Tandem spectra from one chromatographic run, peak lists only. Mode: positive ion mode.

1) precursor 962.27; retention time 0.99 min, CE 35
m/z: 892.8081 397.3853 266.2116
Intensity: 0.125 0.233 1.000

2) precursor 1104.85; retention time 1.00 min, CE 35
m/z: 620.2319
Intensity: 1.000

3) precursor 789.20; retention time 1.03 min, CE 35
m/z: 710.3769
Intensity: 1.000

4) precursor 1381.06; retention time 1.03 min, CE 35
m/z: 690.2440 666.2426
Intensity: 1.000 0.726

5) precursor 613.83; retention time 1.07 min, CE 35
m/z: 305.3854 161.4522
Intensity: 0.561 1.000

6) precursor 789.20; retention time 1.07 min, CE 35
m/z: 697.8987 337.3498
Intensity: 1.000 0.130

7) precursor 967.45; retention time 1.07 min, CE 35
m/z: 488.5708
Intensity: 1.000

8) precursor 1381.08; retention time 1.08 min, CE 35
m/z: 965.2726 866.3564 659.8068 642.2177 426.3519 409.0468
Intensity: 0.729 0.976 0.658 0.903 0.935 1.000

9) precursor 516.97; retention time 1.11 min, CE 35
m/z: 321.2007 146.5088
Intensity: 0.449 1.000

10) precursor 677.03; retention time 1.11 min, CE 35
m/z: 626.4135 257.1567
Intensity: 0.273 1.000

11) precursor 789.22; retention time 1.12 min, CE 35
m/z: 695.7766 494.7208
Intensity: 0.327 1.000

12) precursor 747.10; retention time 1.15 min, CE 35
m/z: 732.1843 617.8555 389.5535
Intensity: 0.322 0.699 1.000

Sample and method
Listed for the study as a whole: food metagenome, blank sample
Mass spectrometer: LTQ-FT (Thermo Fisher Scientific)
Run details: food: Bread; organism: food metagenome
Project: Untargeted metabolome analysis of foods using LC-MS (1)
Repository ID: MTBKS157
